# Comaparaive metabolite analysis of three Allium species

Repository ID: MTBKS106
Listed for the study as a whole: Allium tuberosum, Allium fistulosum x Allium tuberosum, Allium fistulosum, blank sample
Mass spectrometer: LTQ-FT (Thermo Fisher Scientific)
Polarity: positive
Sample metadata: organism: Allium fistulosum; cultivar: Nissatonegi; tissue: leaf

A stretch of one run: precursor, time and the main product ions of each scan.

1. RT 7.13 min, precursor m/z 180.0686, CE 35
s, >40%:
88.082
m, 10-40%:
162.131

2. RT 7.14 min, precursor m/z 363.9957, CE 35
s, >40%:
273.983 / 303.972 / 320.085
m, 10-40%:
229.854 / 302.102 / 315.928 / 333.994 / 345.914
w, <10%:
152.085 / 256.082 / 257.933 / 318.074 / 327.914 / 346.997 / 355.022

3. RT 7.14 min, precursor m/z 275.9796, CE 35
s, >40%:
185.967 / 203.990 / 229.954 / 257.990
m, 10-40%:
203.095 / 211.991 / 214.006 / 232.010 / 247.918 / 257.103 / 267.299
w, <10%:
147.150 / 170.074 / 174.058 / 177.842 / 192.979 / 219.064 / 219.998 / 227.805 / 234.153 / 235.081 / 239.847 / 245.228 / 246.091 / 253.213 / 259.153

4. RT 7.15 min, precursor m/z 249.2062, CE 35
s, >40%:
173.109
m, 10-40%:
115.061 / 117.107 / 230.998
w, <10%:
175.160

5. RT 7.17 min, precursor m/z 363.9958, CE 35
s, >40%:
274.068 / 303.996 / 319.863 / 346.152
m, 10-40%:
230.116 / 256.136 / 302.077
w, <10%:
116.098 / 152.092 / 211.882 / 216.816 / 229.196 / 246.774 / 258.184 / 272.016 / 299.953 / 316.057 / 328.144 / 334.174 / 345.039 / 346.991

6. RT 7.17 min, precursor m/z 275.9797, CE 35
s, >40%:
204.043 / 229.969
m, 10-40%:
146.996 / 186.022 / 213.972 / 231.979 / 258.130
w, <10%:
212.112 / 235.214 / 240.065 / 248.049

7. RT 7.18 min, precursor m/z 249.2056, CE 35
s, >40%:
173.031
m, 10-40%:
117.107 / 230.981
w, <10%:
174.938 / 203.047 / 205.049

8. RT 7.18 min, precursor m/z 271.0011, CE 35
s, >40%:
230.081 / 253.214
m, 10-40%:
109.065 / 139.095 / 147.057 / 211.141 / 225.168 / 227.032 / 235.154 / 248.012 / 262.163
w, <10%:
136.171 / 137.172 / 155.092 / 158.037 / 173.031 / 174.212 / 175.095 / 183.845 / 186.077 / 197.157 / 199.031 / 215.219 / 225.986 / 239.154 / 241.232 / 243.180 / 247.266

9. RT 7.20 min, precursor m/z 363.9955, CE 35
s, >40%:
273.994 / 303.919 / 319.991 / 345.960
m, 10-40%:
152.142 / 256.022 / 301.725 / 317.899 / 347.078 / 348.286
w, <10%:
174.132 / 229.255 / 248.077 / 249.111 / 257.924 / 272.126 / 274.751 / 275.905 / 305.965 / 315.931 / 318.926 / 328.025 / 339.960

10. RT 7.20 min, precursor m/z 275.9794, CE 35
s, >40%:
204.005 / 229.938 / 257.964
m, 10-40%:
185.924 / 214.009 / 232.003 / 248.162 / 257.204
w, <10%:
187.119 / 210.077 / 212.056 / 233.167 / 234.917 / 239.876 / 245.986 / 252.726

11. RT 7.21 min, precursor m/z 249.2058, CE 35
s, >40%:
173.089
m, 10-40%:
114.985 / 117.027 / 230.995
w, <10%:
101.043 / 174.991

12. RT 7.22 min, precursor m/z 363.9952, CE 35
s, >40%:
274.029 / 304.031 / 320.006 / 346.045
m, 10-40%:
217.185 / 229.215 / 230.243 / 240.014 / 248.824 / 255.832 / 258.199 / 266.120 / 277.068 / 287.953 / 290.158 / 301.936 / 305.057 / 306.979 / 312.953 / 316.070 / 318.267 / 318.963 / 333.813 / 339.112 / 341.054 / 345.360 / 347.127 / 348.307

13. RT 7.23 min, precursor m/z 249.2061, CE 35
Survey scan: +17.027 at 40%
s, >40%:
173.004
m, 10-40%:
115.055 / 117.062 / 230.996
w, <10%:
175.022

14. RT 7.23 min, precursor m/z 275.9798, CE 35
s, >40%:
203.982 / 230.106 / 258.086
m, 10-40%:
185.956 / 201.193 / 213.988 / 232.108 / 248.064 / 257.239
w, <10%:
185.200 / 187.143 / 187.936 / 202.897 / 212.031 / 215.838 / 219.088 / 227.946 / 233.232 / 247.236 / 258.986 / 261.079

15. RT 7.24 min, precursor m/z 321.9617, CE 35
s, >40%:
277.992

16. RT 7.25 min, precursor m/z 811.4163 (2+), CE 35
s, >40%:
680.103 / 736.600
m, 10-40%:
666.108 / 680.985 / 737.513 / 788.595 / 1164.561
w, <10%:
722.338 / 723.096 / 787.857 / 793.124 / 794.014 / 801.690 / 994.462 / 1065.477 / 1066.468 / 1165.615 / 1221.552 / 1222.530

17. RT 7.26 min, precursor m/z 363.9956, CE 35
s, >40%:
273.945 / 304.011 / 320.021 / 346.113
m, 10-40%:
229.259 / 255.931 / 302.004 / 317.974 / 345.278
w, <10%:
152.018 / 217.096 / 230.136 / 247.082 / 277.049 / 279.782 / 284.016 / 285.849 / 297.787 / 319.008 / 328.227 / 333.968 / 348.407

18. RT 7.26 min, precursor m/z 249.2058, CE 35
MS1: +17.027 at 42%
s, >40%:
173.040
m, 10-40%:
115.046 / 117.029 / 231.001
w, <10%:
101.021 / 175.071 / 205.046

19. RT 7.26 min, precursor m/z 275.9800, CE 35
s, >40%:
204.023 / 229.857
m, 10-40%:
185.972 / 213.931 / 232.027 / 248.085 / 258.078
w, <10%:
160.053 / 161.106 / 172.116 / 212.079 / 228.088 / 233.018 / 234.087 / 266.992

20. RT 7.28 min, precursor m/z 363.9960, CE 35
s, >40%:
273.801 / 303.980 / 319.996 / 346.000
m, 10-40%:
152.096 / 230.014 / 255.997 / 301.905 / 305.100 / 333.363 / 345.144 / 354.988
w, <10%:
213.945 / 248.193 / 251.108 / 265.729 / 277.055 / 283.896 / 300.251 / 316.086 / 319.107 / 327.749 / 336.218 / 342.086 / 347.102 / 347.880 / 352.971 / 356.101

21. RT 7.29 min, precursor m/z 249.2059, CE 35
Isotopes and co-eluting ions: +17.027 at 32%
s, >40%:
173.044
m, 10-40%:
114.969 / 117.067 / 230.980
w, <10%:
101.096 / 175.071

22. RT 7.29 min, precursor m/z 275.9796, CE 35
s, >40%:
203.960
m, 10-40%:
185.962 / 213.947 / 230.009 / 248.102 / 257.966
w, <10%:
188.996 / 211.967 / 227.824 / 231.989 / 234.971

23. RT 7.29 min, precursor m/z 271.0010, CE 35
s, >40%:
229.957 / 253.164
m, 10-40%:
147.150 / 155.205 / 184.007 / 215.095 / 225.095 / 226.072 / 227.142 / 229.263 / 239.066 / 240.956 / 242.861 / 255.037
w, <10%:
121.146 / 136.139 / 171.089 / 172.995 / 186.036 / 197.033 / 198.851 / 200.982 / 214.233 / 235.226 / 237.789 / 240.097 / 247.830 / 261.714

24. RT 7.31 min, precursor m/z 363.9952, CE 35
s, >40%:
273.964 / 304.054 / 317.988 / 319.983 / 345.367 / 346.052
m, 10-40%:
152.079 / 195.236 / 217.065 / 229.235 / 253.107 / 255.983 / 258.018 / 279.138 / 284.055 / 302.018 / 306.178 / 340.797 / 347.152
w, <10%:
212.141 / 248.101 / 251.236 / 265.269 / 289.172 / 302.900 / 322.842 / 328.174 / 340.125

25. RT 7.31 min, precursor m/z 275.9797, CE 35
s, >40%:
204.026 / 230.065
m, 10-40%:
185.997 / 214.041 / 232.023 / 248.035 / 252.778 / 257.283 / 257.997
w, <10%:
147.020 / 178.098 / 188.052 / 199.786 / 206.171 / 212.035 / 219.784 / 229.246 / 234.784 / 240.128 / 247.288 / 260.906

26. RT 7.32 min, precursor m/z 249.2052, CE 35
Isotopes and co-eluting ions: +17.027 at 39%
s, >40%:
172.986
m, 10-40%:
117.077
w, <10%:
101.036 / 175.129 / 231.139

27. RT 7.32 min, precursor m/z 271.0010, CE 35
s, >40%:
253.207
m, 10-40%:
136.158 / 172.977 / 211.235 / 225.050 / 226.139 / 227.127 / 228.170 / 230.093 / 235.086 / 252.071 / 254.880
w, <10%:
155.068 / 158.205 / 175.213 / 197.163 / 201.020 / 204.049 / 214.245 / 224.193 / 239.076 / 242.955 / 248.256

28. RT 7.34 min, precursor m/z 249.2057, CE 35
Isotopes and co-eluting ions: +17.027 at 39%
s, >40%:
173.012
m, 10-40%:
115.020 / 117.078
w, <10%:
100.957 / 174.948 / 230.920

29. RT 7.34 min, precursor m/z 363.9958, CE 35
s, >40%:
274.070 / 319.767
m, 10-40%:
230.181 / 302.102 / 304.030 / 305.179 / 317.908 / 334.143 / 346.344 / 347.299
w, <10%:
151.043 / 152.087 / 205.108 / 216.993 / 217.858 / 256.088 / 273.335 / 274.802 / 276.066 / 279.348 / 292.258 / 306.060 / 315.837 / 316.918 / 327.324 / 336.096 / 343.318 / 350.271

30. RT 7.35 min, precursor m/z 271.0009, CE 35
s, >40%:
230.067 / 253.126
m, 10-40%:
147.126 / 173.147 / 197.127 / 199.128 / 212.918 / 225.059 / 226.893 / 228.089 / 235.172 / 242.157 / 247.861 / 252.168 / 262.712
w, <10%:
109.096 / 137.163 / 155.119 / 160.960 / 180.171 / 189.082 / 209.142 / 214.929 / 224.211 / 243.170 / 254.222 / 255.991 / 261.738

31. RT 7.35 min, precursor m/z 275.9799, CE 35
s, >40%:
204.052 / 229.939 / 257.856
m, 10-40%:
186.080 / 212.112 / 213.979 / 232.028 / 248.130
w, <10%:
201.189 / 206.130 / 210.003 / 215.799 / 223.095 / 234.034 / 234.987 / 239.271 / 253.851 / 257.088 / 259.046

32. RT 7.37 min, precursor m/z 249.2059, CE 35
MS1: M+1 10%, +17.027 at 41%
s, >40%:
115.032 / 173.142
m, 10-40%:
117.082 / 231.042
w, <10%:
101.016 / 175.125

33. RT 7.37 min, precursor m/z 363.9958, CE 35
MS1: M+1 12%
s, >40%:
274.020 / 346.154
m, 10-40%:
217.195 / 230.138 / 264.048 / 301.994 / 304.012 / 305.083 / 317.906 / 319.312 / 320.049 / 333.941 / 340.860 / 345.397
w, <10%:
189.073 / 195.143 / 220.925 / 229.184 / 232.116 / 256.272 / 266.307 / 270.095 / 272.108 / 286.071 / 313.206 / 327.958 / 329.129 / 349.970

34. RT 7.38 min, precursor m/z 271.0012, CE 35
s, >40%:
230.077 / 253.073
m, 10-40%:
136.023 / 147.125 / 186.008 / 211.181 / 224.950 / 226.006 / 227.018 / 239.049 / 240.981 / 242.955 / 247.994 / 252.252 / 255.070
w, <10%:
109.133 / 142.991 / 155.119 / 163.053 / 170.948 / 173.001 / 183.224 / 206.955 / 214.142 / 215.202 / 228.232 / 235.071 / 254.079

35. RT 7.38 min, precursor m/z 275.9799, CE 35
s, >40%:
203.936 / 230.004 / 257.905
m, 10-40%:
186.041 / 212.002 / 214.228 / 235.077 / 248.120
w, <10%:
147.154 / 173.904 / 189.161 / 201.202 / 218.214 / 231.892 / 233.053 / 252.806 / 267.158

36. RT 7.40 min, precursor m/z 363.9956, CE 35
s, >40%:
273.914 / 302.167 / 304.100 / 319.961 / 345.949
m, 10-40%:
152.176 / 168.046 / 212.105 / 217.001 / 229.105 / 230.175 / 255.855 / 271.848 / 283.704 / 292.124 / 301.308 / 305.953 / 318.146 / 320.940 / 332.007 / 333.962 / 336.246 / 345.041 / 349.092 / 350.352 / 354.807
w, <10%:
264.786 / 276.934

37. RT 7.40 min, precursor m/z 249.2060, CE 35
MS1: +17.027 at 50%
s, >40%:
172.994
m, 10-40%:
115.114 / 117.035
w, <10%:
101.112 / 175.106 / 203.045 / 205.092 / 231.091

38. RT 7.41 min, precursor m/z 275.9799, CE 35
s, >40%:
185.919 / 203.975 / 230.049 / 257.960
m, 10-40%:
214.046 / 228.125 / 231.949 / 246.083 / 248.042 / 249.222 / 257.125
w, <10%:
111.097 / 151.135 / 159.192 / 178.041 / 200.095 / 202.080 / 210.046 / 219.243 / 232.954 / 235.076 / 238.997 / 254.742 / 258.927

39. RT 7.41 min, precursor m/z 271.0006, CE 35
s, >40%:
230.013 / 253.183
m, 10-40%:
141.000 / 147.085 / 155.076 / 158.101 / 173.057 / 185.917 / 197.222 / 211.179 / 224.124 / 225.186 / 227.082 / 229.178 / 235.225 / 242.941 / 247.893 / 252.143
w, <10%:
111.036 / 142.983 / 159.136 / 183.085 / 184.046 / 213.036 / 228.127 / 239.172 / 241.097 / 255.029

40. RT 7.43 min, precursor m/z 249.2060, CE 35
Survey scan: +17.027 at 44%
s, >40%:
172.989
m, 10-40%:
115.012 / 117.078 / 231.051
w, <10%:
100.936 / 174.942

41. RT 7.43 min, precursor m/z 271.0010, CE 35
s, >40%:
230.062 / 253.316
m, 10-40%:
147.121 / 197.196 / 199.057 / 211.257 / 225.157 / 226.132 / 227.087 / 228.266 / 241.133 / 243.079 / 247.893 / 254.254
w, <10%:
117.128 / 136.102 / 159.095 / 163.072 / 175.213 / 184.109 / 186.119 / 187.204 / 215.167 / 234.926 / 238.164 / 239.227 / 254.993 / 262.101

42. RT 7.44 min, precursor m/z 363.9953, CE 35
s, >40%:
273.954 / 317.748 / 345.984
m, 10-40%:
243.218 / 256.135 / 257.145 / 258.139 / 273.289 / 301.892 / 303.970 / 304.926 / 315.984 / 319.923 / 323.117 / 329.075 / 345.065
w, <10%:
167.016 / 217.148 / 245.265 / 251.151 / 275.981 / 279.854 / 284.149 / 293.762 / 299.918 / 331.307 / 332.821 / 356.102

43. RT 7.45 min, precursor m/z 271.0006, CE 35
s, >40%:
229.904 / 253.144
m, 10-40%:
109.146 / 185.936 / 197.205 / 211.246 / 224.897 / 229.030 / 238.866 / 242.905 / 247.757
w, <10%:
137.173 / 142.957 / 155.029 / 169.186 / 173.114 / 177.159 / 187.193 / 213.100 / 226.008 / 227.056 / 235.194 / 240.982 / 248.904 / 251.050 / 254.925 / 262.034

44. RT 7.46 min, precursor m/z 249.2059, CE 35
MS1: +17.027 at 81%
s, >40%:
173.150
m, 10-40%:
117.022
w, <10%:
101.132 / 175.041 / 202.982 / 231.108

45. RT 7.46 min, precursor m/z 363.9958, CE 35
s, >40%:
274.053 / 346.105
m, 10-40%:
302.094 / 303.263 / 303.973 / 304.942 / 316.106 / 317.697 / 319.932 / 333.855 / 340.987 / 345.214
w, <10%:
151.982 / 185.124 / 230.072 / 231.183 / 258.112 / 272.185 / 274.967 / 284.168 / 288.904 / 292.191 / 318.897 / 322.718 / 334.966 / 347.285 / 348.806

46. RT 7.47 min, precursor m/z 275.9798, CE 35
s, >40%:
230.046 / 258.098
m, 10-40%:
185.927 / 204.115 / 209.993 / 214.054 / 235.020
w, <10%:
114.080 / 157.967 / 173.930 / 188.115 / 189.200 / 194.151 / 201.222 / 211.975 / 217.099 / 217.934 / 227.919 / 228.905 / 231.172 / 233.085 / 234.068 / 244.141 / 247.076 / 248.122 / 251.853 / 260.210 / 266.079

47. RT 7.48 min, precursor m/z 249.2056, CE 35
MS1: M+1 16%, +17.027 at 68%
s, >40%:
173.100
m, 10-40%:
114.987 / 117.108 / 230.963
w, <10%:
100.985 / 174.995 / 203.040 / 205.012

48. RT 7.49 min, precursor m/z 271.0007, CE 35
s, >40%:
227.175 / 229.953 / 253.160
m, 10-40%:
147.192 / 157.895 / 173.060 / 175.051 / 183.791 / 199.121 / 211.107 / 225.022 / 229.150 / 240.929 / 242.777 / 247.813 / 254.998
w, <10%:
136.077 / 155.037 / 169.126 / 182.911 / 186.071 / 189.213 / 201.177 / 212.003 / 213.156 / 224.252 / 239.079 / 261.991

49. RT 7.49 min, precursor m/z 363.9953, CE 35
s, >40%:
274.046 / 320.074 / 346.071
m, 10-40%:
291.233 / 301.700 / 304.068 / 319.071 / 327.909 / 334.070
w, <10%:
195.170 / 205.206 / 217.131 / 229.274 / 230.191 / 244.117 / 271.737 / 276.121 / 283.155 / 289.139 / 299.296 / 300.009 / 305.786 / 318.077 / 323.140 / 326.889 / 331.244 / 345.145 / 355.137

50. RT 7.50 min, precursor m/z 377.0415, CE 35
s, >40%:
309.002
m, 10-40%:
308.012

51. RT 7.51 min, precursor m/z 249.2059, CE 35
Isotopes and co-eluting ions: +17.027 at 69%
s, >40%:
173.053
m, 10-40%:
115.017 / 117.083
w, <10%:
101.071 / 175.129 / 203.018 / 205.098 / 230.956
